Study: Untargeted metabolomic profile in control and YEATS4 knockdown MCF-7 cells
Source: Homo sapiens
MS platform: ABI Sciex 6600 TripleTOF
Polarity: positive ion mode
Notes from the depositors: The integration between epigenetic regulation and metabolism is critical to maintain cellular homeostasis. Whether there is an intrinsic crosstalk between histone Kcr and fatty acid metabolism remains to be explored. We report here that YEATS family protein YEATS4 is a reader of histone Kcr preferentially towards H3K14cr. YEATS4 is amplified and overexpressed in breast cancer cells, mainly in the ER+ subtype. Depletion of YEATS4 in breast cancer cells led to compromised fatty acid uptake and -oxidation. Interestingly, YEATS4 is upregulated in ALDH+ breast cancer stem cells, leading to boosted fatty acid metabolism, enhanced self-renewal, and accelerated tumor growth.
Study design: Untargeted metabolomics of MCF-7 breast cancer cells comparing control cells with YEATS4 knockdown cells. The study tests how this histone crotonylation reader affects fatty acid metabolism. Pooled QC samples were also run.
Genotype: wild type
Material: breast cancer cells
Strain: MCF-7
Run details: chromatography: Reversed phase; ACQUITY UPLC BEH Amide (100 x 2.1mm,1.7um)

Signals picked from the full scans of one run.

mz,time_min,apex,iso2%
800.647,1.55,1.6e3,-
799.636,1.55,1.5e3,-
282.289,1.57,2.2e3,-
371.241,1.57,2.2e3,-
775.635,1.58,3.7e3,-
389.272,1.58,1.9e3,-
300.301,1.59,2.1e3,-
736.523,1.60,1.1e4,-
770.601,1.61,1.2e4,-
740.552,1.61,1.0e4,-
84.046,1.61,4.7e3,-
339.302,1.62,5.5e3,-
815.626,1.62,1.6e3,-
144.070,1.64,1.4e4,-
74.062,1.64,1.3e4,-
161.097,1.64,7.4e3,-
756.267,1.67,3.1e3,-
432.297,1.68,8.4e3,5
712.521,1.68,3.9e3,-
202.187,1.68,3.6e3,-
796.557,1.68,3.4e3,-
650.502,1.68,2.6e3,-
750.537,1.68,2.2e3,-
237.205,1.68,1.9e3,-
61.041,1.70,3.0e3,-
122.063,1.70,3.2e3,-
83.012,1.71,2.3e3,-
246.161,1.72,1.1e4,5
742.569,1.72,8.6e3,-
750.549,1.72,1.9e3,-
304.296,1.73,3.5e3,-
298.359,1.73,2.9e3,-
710.505,1.73,2.2e3,-
538.187,1.73,2.0e3,-
801.578,1.73,1.7e3,-
751.542,1.73,1.5e3,-
730.333,1.74,4.9e3,-
728.322,1.74,4.0e3,-
749.613,1.74,3.0e3,-
650.508,1.74,2.6e3,-
312.374,1.74,1.5e3,-
254.223,1.75,2.1e3,-
713.523,1.75,1.7e3,-
272.233,1.75,1.7e3,-
340.306,1.76,2.2e3,-
824.612,1.76,1.6e3,-
714.535,1.77,7.1e3,-
611.213,1.77,2.5e3,-
169.074,1.77,2.3e3,-
376.271,1.77,1.6e3,-
476.325,1.78,8.5e3,-
267.155,1.78,7.0e3,-
741.555,1.78,4.9e3,-
184.079,1.78,3.5e3,-
724.522,1.78,2.7e3,-
94.067,1.78,2.6e3,-
575.528,1.78,2.4e3,-
751.556,1.78,1.6e3,-
326.392,1.78,1.6e3,-
564.382,1.79,3.2e3,-
767.569,1.79,2.7e3,-
131.073,1.79,2.4e3,-
206.096,1.79,1.8e3,-
663.484,1.79,1.7e3,-
825.618,1.79,1.5e3,-
125.073,1.79,1.5e3,-
715.537,1.80,4.5e3,-
758.257,1.80,1.7e3,-
537.188,1.82,4.8e3,24
291.283,1.82,2.9e3,-
371.330,1.82,2.7e3,-
327.021,1.82,2.6e3,-
684.230,1.82,2.5e3,69
794.596,1.82,2.4e3,-
725.526,1.82,2.0e3,-
613.205,1.82,1.7e3,-
170.077,1.83,3.1e3,-
547.493,1.83,3.0e3,-
114.095,1.83,2.5e3,-
800.612,1.83,2.3e3,-
703.383,1.84,3.3e3,-
824.617,1.84,2.2e3,-
799.600,1.84,1.9e3,-
147.085,1.84,1.7e3,-
742.511,1.85,6.9e3,-
790.592,1.85,4.2e3,-
298.356,1.85,3.4e3,-
252.116,1.85,1.9e3,-
738.048,1.85,1.7e3,-
311.271,1.86,2.9e3,-
368.439,1.86,1.7e3,-
332.342,1.87,4.0e3,-
702.384,1.87,2.8e3,-
116.074,1.87,1.7e3,-
662.503,1.88,4.2e3,-
151.063,1.88,3.1e3,-
791.597,1.88,2.4e3,-
812.639,1.88,2.0e3,-
237.204,1.88,2.0e3,-
539.298,1.88,1.8e3,-
253.116,1.88,1.8e3,-
223.104,1.88,1.6e3,-
699.501,1.88,1.6e3,-
664.518,1.89,7.6e3,-
520.353,1.89,5.3e3,-
698.501,1.89,3.5e3,-
360.190,1.89,2.3e3,-
378.204,1.89,2.1e3,-
285.108,1.89,2.0e3,-
822.595,1.89,1.8e3,-
219.103,1.89,1.6e3,-
251.011,1.89,1.5e3,-
304.312,1.90,1.6e4,-
298.359,1.90,9.0e3,-
674.502,1.90,3.5e3,-
252.119,1.90,1.8e3,-
167.087,1.91,6.9e3,-
312.374,1.91,3.7e3,-
378.200,1.91,2.7e3,-
69.046,1.91,1.5e3,-
374.252,1.91,1.4e3,-
764.569,1.93,4.4e3,-
837.661,1.93,1.9e3,-
123.059,1.94,1.4e4,-
284.342,1.94,8.1e3,-
266.097,1.94,3.7e3,-
648.486,1.94,2.8e3,-
802.629,1.94,2.6e3,-
160.047,1.94,2.2e3,-
798.597,1.95,3.1e3,-
107.052,1.95,3.1e3,-
84.046,1.95,2.8e3,-
132.048,1.95,2.7e3,-
763.563,1.95,1.8e3,-
564.377,1.96,2.9e3,-
111.058,1.97,1.3e4,-
256.309,1.97,9.5e3,-
340.272,1.97,2.9e3,-
475.299,1.97,1.8e3,-
336.188,1.98,3.6e3,-
564.384,1.98,2.8e3,-
493.312,1.98,2.6e3,-
796.578,1.98,2.3e3,-
511.324,1.98,2.2e3,-
736.546,1.98,2.0e3,-
272.305,1.98,1.6e3,-
81.047,2.00,5.2e3,-
736.536,2.00,1.9e3,-
163.153,2.00,1.7e3,-
208.177,2.01,1.3e4,-
266.183,2.01,1.2e4,-
359.251,2.01,4.8e3,-
180.180,2.01,3.1e3,-
112.053,2.01,3.0e3,-
247.103,2.01,1.7e3,-
878.607,2.01,1.5e3,-
776.614,2.02,1.4e4,-
130.069,2.02,1.3e4,-
854.605,2.02,7.0e3,-
774.599,2.02,6.6e3,-
908.656,2.02,5.2e3,-
910.669,2.02,3.5e3,-
912.685,2.02,3.5e3,25
198.192,2.02,3.3e3,-
913.687,2.02,1.9e3,-
251.087,2.02,1.7e3,-
880.620,2.02,1.6e3,-
882.638,2.03,5.5e3,-
212.126,2.03,3.1e3,-
267.137,2.03,2.7e3,-
852.589,2.03,1.6e3,-
302.317,2.03,1.6e3,-
856.619,2.04,5.4e3,-
137.050,2.04,5.1e3,-
883.638,2.04,2.9e3,-
858.634,2.05,3.2e3,-
888.683,2.05,2.4e3,-
608.411,2.05,1.8e3,-
171.155,2.05,1.7e3,-
860.653,2.06,1.3e4,-
818.609,2.06,5.1e3,-
676.484,2.06,4.3e3,-
890.698,2.06,2.0e3,23
763.599,2.06,1.5e3,-
748.584,2.07,1.6e4,-
828.589,2.07,8.9e3,-
750.594,2.07,6.8e3,-
314.354,2.07,6.7e3,-
820.621,2.07,5.6e3,-
822.638,2.07,4.8e3,25
826.574,2.07,3.0e3,-
848.653,2.07,2.9e3,-
846.579,2.07,2.5e3,-
844.561,2.07,1.8e3,-
842.606,2.07,1.7e3,-
796.618,2.08,1.0e4,-
452.240,2.08,2.2e3,-
139.102,2.08,2.0e3,-
792.588,2.10,1.2e4,-
802.573,2.10,1.1e4,-
798.633,2.10,3.5e3,-
814.667,2.10,2.6e3,-
318.313,2.11,9.9e3,-
800.554,2.11,3.4e3,-
776.557,2.12,5.4e3,-
282.130,2.12,2.6e3,-
770.600,2.13,1.6e4,-
790.570,2.13,9.8e3,-
650.470,2.13,5.0e3,-
756.260,2.13,2.5e3,-
625.547,2.13,2.3e3,-
623.529,2.13,1.8e3,-
796.560,2.14,7.6e3,-
298.358,2.14,2.9e3,-
757.274,2.14,2.4e3,-
599.525,2.14,1.7e3,-
212.125,2.15,4.7e3,-
184.080,2.15,4.2e3,-
160.080,2.15,3.1e3,-
320.309,2.15,2.7e3,-
728.313,2.15,2.5e3,-
177.109,2.15,2.3e3,-
200.244,2.15,2.2e3,-
597.514,2.15,2.1e3,-
801.573,2.15,1.6e3,-
652.441,2.15,1.5e3,-
736.523,2.16,1.3e4,-
751.053,2.16,2.4e3,-
385.769,2.16,2.0e3,-
770.539,2.17,9.1e3,-
768.526,2.17,7.3e3,-
722.564,2.17,6.7e3,-
728.325,2.17,3.3e3,-
649.450,2.17,2.7e3,-
712.519,2.18,6.2e3,-
316.296,2.18,1.5e3,-
742.510,2.19,1.3e4,-
309.139,2.19,3.1e3,-
506.340,2.19,2.6e3,-
725.523,2.19,2.2e3,-
371.750,2.19,2.1e3,-
329.018,2.19,1.8e3,-
828.578,2.19,1.6e3,-
211.126,2.20,1.5e4,-
328.224,2.20,4.5e3,-
256.309,2.20,3.7e3,-
648.450,2.20,3.7e3,-
132.084,2.20,3.5e3,-
246.159,2.20,2.6e3,-
749.586,2.20,2.3e3,-
612.213,2.20,2.0e3,-
371.755,2.20,1.9e3,-
824.613,2.20,1.8e3,-
724.037,2.20,1.7e3,-
636.447,2.20,1.5e3,-
714.537,2.21,1.2e4,-
263.095,2.21,8.3e3,-
191.073,2.21,3.9e3,-
575.525,2.21,3.4e3,-
510.472,2.21,3.4e3,-
622.436,2.21,3.1e3,-
537.188,2.21,2.8e3,-
118.068,2.21,2.6e3,-
807.609,2.21,2.6e3,-
776.608,2.21,2.4e3,-
812.520,2.21,2.2e3,-
713.522,2.21,2.2e3,-
798.594,2.21,2.0e3,-
532.458,2.21,1.7e3,-
675.460,2.21,1.7e3,-
698.502,2.22,4.7e3,-
790.593,2.22,4.4e3,-
710.505,2.22,3.6e3,-
674.503,2.22,2.8e3,-
548.496,2.22,1.8e3,-
329.228,2.22,1.7e3,-
566.403,2.22,1.6e3,-
685.229,2.22,1.5e3,-
314.353,2.22,1.5e3,-
385.288,2.23,6.8e3,-
664.519,2.23,5.8e3,-
186.227,2.23,5.0e3,-
158.065,2.23,3.7e3,-
530.442,2.23,2.6e3,-
579.293,2.23,2.5e3,-
173.076,2.23,2.2e3,-
221.100,2.23,1.9e3,-
686.505,2.23,1.8e3,-
280.173,2.23,1.7e3,-
547.492,2.23,1.7e3,-
167.087,2.24,5.0e3,-
482.439,2.24,3.2e3,-
504.426,2.24,2.5e3,-
611.210,2.24,2.0e3,-
247.103,2.24,1.9e3,-
204.094,2.24,1.8e3,-
180.093,2.24,1.7e3,-
763.564,2.24,1.6e3,-
650.501,2.25,1.2e4,-
266.099,2.25,1.1e4,-
662.505,2.25,4.5e3,-
235.127,2.25,3.9e3,-
764.572,2.25,3.2e3,-
273.101,2.25,1.8e3,-
502.409,2.27,9.9e3,-
244.273,2.27,4.7e3,-
137.069,2.27,4.4e3,-
127.054,2.27,2.5e3,-
236.087,2.27,2.3e3,-
550.372,2.28,2.1e3,26
318.313,2.29,9.6e3,-
533.307,2.29,6.6e3,-
511.323,2.29,5.4e3,-
208.053,2.29,4.2e3,-
157.081,2.29,3.5e3,-
493.308,2.29,2.4e3,-
371.328,2.29,2.1e3,-
456.422,2.29,2.0e3,-
549.277,2.29,1.6e3,-
776.614,2.30,7.7e3,17
472.361,2.30,5.7e3,-
82.054,2.30,2.4e3,-
493.312,2.30,2.0e3,-
473.363,2.30,1.8e3,-
775.602,2.30,1.8e3,-
454.408,2.31,9.8e3,-
137.050,2.31,8.2e3,-
175.092,2.31,6.3e3,-
74.062,2.31,4.3e3,-
305.097,2.31,2.7e3,-
474.377,2.31,2.6e3,-
146.065,2.31,2.3e3,-
258.119,2.31,2.1e3,-
113.049,2.31,2.1e3,-
337.287,2.33,1.8e3,-
257.268,2.33,1.7e3,-
442.407,2.33,1.6e3,-
448.361,2.34,1.1e4,-
748.581,2.34,1.0e4,-
313.287,2.34,5.0e3,-
450.375,2.34,3.7e3,-
676.483,2.34,3.6e3,-
524.357,2.34,2.9e3,-
440.391,2.34,2.2e3,-
770.560,2.34,1.7e3,-
507.292,2.34,1.7e3,-
369.176,2.35,4.1e3,17
750.595,2.35,3.8e3,-
186.228,2.35,3.2e3,-
210.192,2.35,3.1e3,-
314.190,2.35,2.1e3,-
452.390,2.35,2.0e3,-
375.183,2.35,1.8e3,-
311.270,2.36,6.8e3,-
237.205,2.36,2.9e3,-
464.405,2.36,2.4e3,-
505.273,2.36,2.3e3,-
239.098,2.36,1.9e3,-
281.110,2.36,1.8e3,-
522.341,2.36,1.7e3,-
369.362,2.36,1.7e3,-
218.100,2.37,7.8e3,-
650.467,2.37,6.6e3,10
359.250,2.37,5.9e3,-
539.297,2.37,2.8e3,-
557.310,2.37,2.4e3,-
720.549,2.37,2.3e3,-
250.997,2.37,1.9e3,-
579.294,2.37,1.7e3,-
145.080,2.39,7.3e3,-
648.451,2.39,3.9e3,-
722.565,2.39,3.8e3,-
212.172,2.39,2.2e3,-
833.688,2.39,2.0e3,-
166.055,2.39,1.7e3,-
529.380,2.40,1.3e4,9
414.374,2.40,1.3e4,6
424.359,2.40,8.2e3,-
412.360,2.40,6.0e3,-
284.110,2.40,3.9e3,-
310.213,2.40,3.2e3,-
132.048,2.40,3.0e3,-
301.153,2.40,2.0e3,-
265.013,2.40,1.7e3,-
805.656,2.40,1.6e3,-
490.422,2.40,1.5e3,-
193.115,2.41,4.5e3,-
343.309,2.41,3.8e3,-
452.240,2.41,3.2e3,-
138.059,2.41,2.2e3,-
511.326,2.42,3.1e3,-
510.472,2.42,2.1e3,-
313.167,2.42,1.5e3,-
462.389,2.44,4.4e3,-
493.314,2.44,3.9e3,-
533.306,2.44,3.4e3,-
339.302,2.44,2.9e3,-
132.106,2.45,6.6e3,-
501.346,2.45,3.2e3,-
482.440,2.45,2.0e3,-
